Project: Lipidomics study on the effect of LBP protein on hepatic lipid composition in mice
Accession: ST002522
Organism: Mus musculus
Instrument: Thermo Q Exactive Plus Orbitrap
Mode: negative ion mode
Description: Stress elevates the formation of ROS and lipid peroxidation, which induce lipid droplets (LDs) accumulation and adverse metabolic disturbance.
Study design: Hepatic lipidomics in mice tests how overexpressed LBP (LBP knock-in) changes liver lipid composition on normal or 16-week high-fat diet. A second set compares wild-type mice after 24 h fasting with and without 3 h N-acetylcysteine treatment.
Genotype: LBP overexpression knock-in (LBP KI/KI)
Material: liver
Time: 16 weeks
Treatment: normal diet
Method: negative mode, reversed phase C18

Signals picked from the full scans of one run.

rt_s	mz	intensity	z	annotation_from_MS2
530	747.5615	1.2e7	1
530	815.5493	2.8e6	1
530	883.5344	1.1e6	1
530	750.5247	7.9e5	1
530	737.5325	4.6e5	1
530	394.8879	4.2e5	-
530	951.5237	4.0e5	1
533	834.5243	1.9e7	1	PS 40:6, C46H78NO10P [M-H]-
533	856.5058	3.5e6	1	C46H76NNaO10P-
533	924.4934	2.0e6	1
533	265.1459	1.1e6	1
533	902.5110	7.7e5	-
533	992.4811	6.7e5	1
533	918.4761	3.9e5	1
534	986.4644	3.7e5	1
534	316.9455	3.6e5	-
536	316.7366	1.0e6	-
536	712.4881	8.6e5	1	PE 34:3, C39H72NO8P [M-H]-
536	903.5160	8.6e5	1
536	873.5450	5.9e5	1	PI 37:3, C46H83O13P [M-H]-
536	318.7348	4.4e5	-
537	844.5264	2.3e6	1
539	776.5396	1.8e7	1
539	898.4767	7.0e5	1
539	1021.5184	5.4e5	-
540	830.4903	3.1e6	1
540	953.5314	2.6e6	-
540	1527.0138	4.2e5	-
541	885.5437	1.8e8	1
541	762.5028	7.4e7	1
541	221.3859	2.1e6	2
541	231.9295	1.3e6	-
541	221.6368	1.1e6	-
541	1544.0563	1.1e6	1
541	1667.0994	9.8e5	1
541	221.3929	8.9e5	-
541	1649.0518	7.7e5	1
541	1772.0940	5.1e5	-
541	221.6436	5.0e5	-
543	826.5552	6.5e7	1
543	206.6386	7.3e5	-
543	1608.1093	6.0e5	1
543	206.8896	3.7e5	-
544	894.5418	2.6e6	1
544	911.5599	1.8e6	1	PI 40:5, C49H85O13P [M-H]-
544	954.5349	1.5e6	1
544	301.5388	7.4e5	-
544	816.5260	4.3e5	1
545	962.5295	6.4e5	1
547	788.5187	2.1e7	1
547	852.5704	1.3e7	1	PC 38:5, C46H82NO8P [M+HCOO]-
547	721.4976	5.2e5	1	PG 32:0, C38H75O10P [M-H]-
547	767.5273	4.3e5	1
547	293.1737	4.2e5	-	C17H25O4-
548	856.5056	2.8e6	1
548	920.5580	1.8e6	1	C48H84NNaO12P-
548	924.4931	9.4e5	1
548	988.5446	6.6e5	-
549	815.5007	5.8e5	-
549	900.4916	4.1e5	-
551	861.5446	1.8e7	1
551	747.5137	8.0e6	1
551	929.5325	1.0e6	1	C46H83NaO15P-
551	878.5110	3.8e5	-
552	810.5240	1.3e7	1
552	1568.0796	3.8e5	1
554	802.5556	1.4e8	1
554	870.5425	7.1e6	1
554	1560.1116	3.2e6	1
554	200.6388	1.6e6	2
554	792.5266	9.3e5	1
554	200.8896	7.9e5	-
554	200.6448	7.7e5	2
554	1628.0993	6.0e5	1
554	948.4863	4.9e5	1
554	200.8955	3.6e5	-
555	742.5343	1.0e6	1
555	932.5131	5.6e5	1
556	938.5309	1.3e6	1
558	864.5713	9.6e5	1	PC 39:6, C47H82NO8P [M+HCOO]-
558	1006.5185	3.8e5	1
559	828.5713	1.8e7	1
559	896.5580	2.3e6	1
559	688.4881	2.2e6	1
559	749.5768	6.6e5	1	SM 34:0;O2, C39H81N2O6P [M+HCOO]-
559	964.5458	5.9e5	1
559	744.5584	4.7e5	-
561	1522.0736	4.1e5	1
562	738.5034	7.5e7	1
562	806.4908	6.5e6	1	C42H74NNaO10P-
562	874.4777	1.8e6	1
562	1478.0129	8.5e5	1	C82H147N2O16P2-
562	868.4607	6.1e5	1
562	942.4655	5.6e5	1
562	884.4303	4.2e5	1
562	224.8016	4.1e5	-
562	796.4624	4.1e5	1
562	1499.9946	3.8e5	1
563	786.5244	1.6e6	1	PS 36:2, C42H78NO10P [M-H]-
563	316.7367	1.0e6	-
563	318.7349	4.9e5	-
566	832.5063	4.2e6	1
566	900.4931	1.4e6	1
566	968.4801	5.9e5	1
566	840.5711	4.7e5	-
566	894.4754	3.6e5	1
568	764.5188	2.9e7	1
568	910.4486	3.6e5	1
569	887.5602	3.1e7	1
569	852.5710	5.6e6	1	PC 38:5, C46H82NO8P [M+HCOO]-
569	955.5484	2.5e6	1
569	911.5607	1.7e6	1	PI 40:5, C49H85O13P [M-H]-
569	773.5291	1.2e6	1	PG 36:2, C42H79O10P [M-H]-
569	920.5581	9.7e5	1	C48H84NNaO12P-
569	1023.5349	7.7e5	1
569	790.5313	6.0e5	-
569	221.8900	3.6e5	-
572	828.5714	2.8e7	1
572	896.5581	3.9e6	1
572	964.5458	1.3e6	1
572	818.5429	5.2e5	1
572	1032.5320	3.9e5	1
573	1499.0797	3.6e5	-
574	714.5036	3.8e7	1
574	782.4909	4.9e6	1
574	746.5089	4.4e6	1
574	790.5585	2.5e6	1
574	850.4779	1.7e6	1
574	814.4970	5.7e5	1
574	918.4654	5.0e5	1
574	858.5443	4.2e5	1
574	844.4612	4.0e5	1
576	899.5606	3.3e6	1
577	854.5866	2.7e6	1	PC 38:4, C46H84NO8P [M+HCOO]-
577	776.5186	1.5e6	1
577	1452.8498	8.3e5	1
578	840.5710	1.6e6	1
578	1426.8342	6.1e5	1
578	922.5739	5.2e5	1
578	836.5393	4.7e5	1
580	740.5195	1.4e7	1
580	808.5068	2.9e6	1	C42H76NNaO10P-
580	876.4937	1.2e6	1
580	772.5243	9.7e5	-
580	944.4808	4.8e5	1
581	812.5397	1.3e6	1
584	248.9587	5.2e5	-
584	316.9455	5.1e5	-
585	812.5781	5.8e5	1	C44H82NO7P [M+HCOO]-
585	394.8880	5.5e5	1
585	748.5246	4.8e5	1	C43H76NO7P [M-H]-
585	242.9416	4.1e5	-
585	378.9158	3.8e5	-
587	832.5067	1.2e6	1
587	900.4934	5.5e5	1
588	764.5192	5.4e6	1
588	913.5766	1.6e6	1	PI 40:4, C49H87O13P [M-H]-
588	316.7368	1.0e6	-
588	838.5917	5.9e5	1
588	318.7349	4.8e5	-
590	816.5719	2.8e6	1	PC 35:2, C43H82NO8P [M+HCOO]-
590	884.5588	5.8e5	-	C45H84NNaO12P-
591	887.5603	7.1e6	1
591	955.5482	7.5e5	1	C48H85NaO15P-
592	740.5194	4.0e6	1
592	854.5869	1.5e6	1	PC 38:4, C46H84NO8P [M+HCOO]-
594	878.5865	2.4e7	1	C48H84NO8P [M+HCOO]-
594	946.5742	4.1e6	1	C50H86NNaO12P-
594	1014.5618	1.5e6	1
594	904.6026	6.5e5	1
594	1082.5483	5.3e5	1
594	868.5588	5.2e5	1
594	1008.5457	3.9e5	1
595	790.5353	5.5e5	-	C45H78NO8P [M-H]-
596	722.5089	5.7e6	1	C41H73NO7P-
596	790.4958	1.1e6	1
596	858.4824	4.2e5	1
598	752.5194	3.1e6	1
598	766.5349	1.7e6	1
598	316.7368	1.1e6	-
598	820.5073	5.6e5	1
598	318.7350	5.2e5	-
599	748.5244	1.8e6	1	C43H76NO7P [M-H]-
599	816.5118	3.7e5	1
599	384.9328	3.5e5	-
600	838.5558	5.9e5	1
600	769.5409	5.4e5	1
602	1025.2486	3.7e5	1
603	778.5559	2.1e7	1
603	846.5430	4.2e6	1
603	914.5305	1.7e6	1
603	982.5177	6.9e5	1
603	768.5273	5.6e5	-
603	836.5129	3.9e5	1
605	863.5621	1.4e6	1	PI 36:1, C45H85O13P [M-H]-
606	775.5928	2.0e6	1	C42H84N2O8P-
606	1008.5327	6.2e5	1
606	256.9532	5.6e5	-
606	843.5831	4.9e5	-
607	940.5455	1.9e6	1
607	862.5245	4.4e5	-
607	842.5872	3.7e5	-
609	872.5581	8.3e6	1
609	913.5756	2.0e6	1	PI 40:4, C49H87O13P [M-H]-
609	794.5424	1.0e6	1
609	1632.1303	7.5e5	1
609	934.5279	6.7e5	1
609	950.5010	4.6e5	1
609	698.5079	4.0e5	-	C39H74NO7P [M-H]-
609	805.4857	3.9e5	-
609	856.5349	3.8e5	1
610	804.5709	1.2e8	1
610	1564.1424	2.6e6	1
610	201.1426	1.4e6	2
610	744.5499	7.7e5	1
610	728.5193	6.9e5	1	PE 35:2, C40H76NO8P [M-H]-
610	201.3934	6.6e5	-
610	201.1486	6.6e5	-
611	1550.1048	5.8e5	-
613	790.5349	3.1e7	1
613	1614.1584	7.4e5	1
613	301.5415	4.1e5	-
613	767.5378	4.0e5	-
614	854.5865	3.8e7	1	PC 38:4, C46H84NO8P [M+HCOO]-
614	922.5740	3.5e6	1	C48H86NNaO12P-
614	858.5215	2.3e6	1
614	880.6020	1.6e6	1	PC 40:5, C48H86NO8P [M+HCOO]-
614	816.5507	7.8e5	1	PE 42:7, C47H80NO8P [M-H]-
614	926.5091	4.5e5	1
614	213.6466	4.5e5	-
614	844.5581	4.5e5	1
614	1600.1231	3.6e5	-
616	990.5615	9.6e5	1
617	788.5408	1.3e6	1
619	316.7366	6.8e5	-
620	664.4135	2.0e6	1
620	316.9455	5.7e5	-
620	248.9586	4.7e5	-
620	394.8878	3.9e5	-
620	384.9327	3.7e5	-
620	378.9157	3.6e5	-
620	242.9415	3.5e5	-
621	582.5069	4.4e6	1	C35H68NO5-
621	572.4783	1.6e6	1
621	599.4974	5.8e5	-
623	1034.5481	8.0e5	-
623	748.5239	6.2e5	1	C43H76NO7P [M-H]-
625	830.5868	7.4e7	1	PC 36:2, C44H84NO8P [M+HCOO]-
625	898.5740	8.7e6	1	C46H86NNaO12P-
625	1616.1740	1.3e6	1
625	820.5585	1.0e6	1
625	857.6056	9.5e5	1
625	207.6466	8.5e5	2
625	960.5438	6.5e5	1
625	976.5171	5.0e5	1
625	1684.1606	4.6e5	1
625	207.8974	4.2e5	-
625	770.5662	4.0e5	1
625	207.6528	3.8e5	2
625	882.5482	3.7e5	1
627	966.5618	2.2e6	1
627	888.5446	4.8e5	1
627	1035.5530	4.2e5	-
627	1028.5306	3.7e5	1
628	892.6007	3.8e5	1	C50H87NO10P-
630	784.5064	2.1e6	1
630	852.4928	7.5e5	1
631	716.5195	1.3e7	1
631	889.5769	4.8e5	-	PI 38:2, C47H87O13P [M-H]-
632	824.4933	6.2e5	1
632	953.4672	4.0e5	1
634	766.5344	1.3e8	1
634	834.5221	1.1e7	1
634	1534.0753	2.4e6	1
634	896.4926	9.9e5	1
634	1556.0572	9.6e5	1
634	912.4653	7.4e5	1
634	499.3608	5.0e5	1	C28H51O7-
634	864.5028	4.4e5	1
634	850.4949	3.5e5	-
635	792.5501	3.5e6	1
635	902.5089	2.7e6	1
635	964.4792	5.1e5	1
635	851.5083	4.4e5	1
637	970.4957	1.0e6	1
637	316.7367	8.5e5	-
637	915.5919	4.0e5	-	PI 40:3, C49H89O13P [M-H]-
637	318.7349	3.8e5	-
641	1480.8805	3.3e6	1
641	880.6023	1.9e6	1
641	1548.8669	5.0e5	1
641	948.5898	4.3e5	1
642	924.5900	1.8e6	1	C48H88NNaO12P-
642	992.5773	6.3e5	1
643	856.6025	9.4e6	1	PC 38:3, C46H86NO8P [M+HCOO]-
645	1454.8650	8.9e6	1
645	265.1460	1.8e6	1
645	1522.8518	9.9e5	1
645	1455.3667	5.9e5	1
646	742.5351	2.6e7	1
646	810.5226	4.4e6	1
646	774.5401	3.0e6	1	C45H77NO7P-
646	750.5400	1.3e6	1
646	818.5876	1.3e6	1
646	878.5094	1.3e6	1
646	842.5275	4.4e5	1
646	800.4942	3.7e5	1
648	946.4965	5.2e5	1
648	666.4292	4.9e5	1
648	584.5229	4.3e5	1
649	868.6024	5.9e5	1	PC 39:4, C47H86NO8P [M+HCOO]-
649	764.5771	5.4e5	1
649	844.6028	4.3e5	1	PC 37:2, C45H86NO8P [M+HCOO]-
652	790.5931	7.5e5	1
657	780.5510	1.3e6	1
657	776.5562	6.2e5	1	PE O-40:6, C45H80NO7P [M-H]-
657	446.9031	3.8e5	-
659	452.9200	5.4e5	-
660	792.5509	2.1e6	1	C45H80NO8P [M-H]-
660	844.6030	1.6e6	1	PC 37:2, C45H86NO8P [M+HCOO]-
660	316.7369	1.1e6	-
660	860.5381	4.4e5	1
661	882.6184	6.7e5	1
661	318.7350	4.8e5	-
661	912.5900	3.5e5	1
663	768.5507	4.5e6	1
663	836.5379	1.1e6	1
663	906.6184	7.4e5	1	PC 42:6, C50H88NO8P [M+HCOO]-
663	904.5253	4.8e5	1
666	856.6029	7.9e5	1	PC 38:3, C46H86NO8P [M+HCOO]-
667	818.5277	7.6e5	1
667	700.5251	7.5e5	1	C39H76NO7P [M-H]-
667	886.5136	4.0e5	1
668	750.5404	3.4e6	1	C43H77NO7P-
668	780.5509	2.1e6	1
668	776.5560	5.8e5	1	C45H79NO7P-
668	848.5385	4.8e5	1
674	806.5878	2.7e6	1
674	874.5746	6.9e5	1
677	1468.8810	1.9e6	1
677	829.6401	1.4e6	1	C46H90N2O8P-
678	256.9532	4.7e5	-
679	803.6242	1.8e6	1	SM 38:1;O2, C43H87N2O6P [M+HCOO]-
679	1185.7283	7.9e5	1
679	871.6122	3.9e5	1
681	832.6028	2.4e7	1
681	900.5897	5.1e6	1
681	968.5772	1.8e6	1
681	1036.5642	6.9e5	1
681	822.5747	6.8e5	1
681	890.5608	3.9e5	1
681	756.5502	3.7e5	1	PE 37:2, C42H80NO8P [M-H]-
682	882.6179	1.5e6	1	PC 40:4, C48H88NO8P [M+HCOO]-
682	794.5659	1.3e6	1
682	818.5664	8.6e5	1
682	726.5401	6.8e5	1	C41H78NO7P [M-H]-
685	855.6553	1.3e6	1	SM 42:3;O2, C47H91N2O6P [M+HCOO]-
685	768.5507	4.9e5	1
685	923.6427	3.5e5	1
688	829.6402	9.2e5	1	SM 40:2;O2, C45H89N2O6P [M+HCOO]-
692	728.5563	4.1e5	1
695	858.6185	3.0e6	1	PC 38:2, C46H88NO8P [M+HCOO]-
695	926.6061	7.9e5	1
695	994.5934	3.9e5	1
696	610.5384	5.4e5	1	C37H72NO5-
696	692.4446	5.4e5	1
700	744.5510	5.2e6	1
700	812.5383	1.3e6	1
700	880.5250	5.6e5	1
703	794.5665	2.7e6	1
703	862.5537	6.9e5	1
708	1482.8968	4.0e6	1
708	1550.8835	7.0e5	1
711	843.6557	7.4e5	1	SM 41:2;O2, C46H91N2O6P [M+HCOO]-
714	885.6294	3.5e5	1
715	817.6405	1.2e6	1	C45H90N2O8P-
715	770.5665	8.4e5	1
715	778.5719	5.3e5	1
730	520.9070	4.9e5	-
732	310.9289	3.8e5	-
736	276.7974	4.8e5	-
743	1061.6320	6.5e5	1
743	915.6256	3.6e5	1
744	857.6704	1.4e7	1	C48H94N2O8P-
744	925.6578	3.5e6	1	C49H95N2NaO10P-
744	993.6453	1.5e6	1
744	847.6409	5.1e5	1
744	1129.6178	3.8e5	1
747	860.6335	4.5e5	1	C47H91NO10P-
747	730.5715	3.6e5	1	C41H81NO7P-
748	831.6551	2.0e7	1
748	899.6420	4.8e6	1
748	967.6295	1.9e6	1
748	1035.6166	8.7e5	1
748	821.6267	6.3e5	1
748	293.1737	4.1e5	1	C17H25O4-
750	889.6132	5.1e5	1
750	1103.6029	4.2e5	1
762	772.5824	3.8e5	1	C43H84NO8P [M-H]-
764	746.4916	1.6e6	1
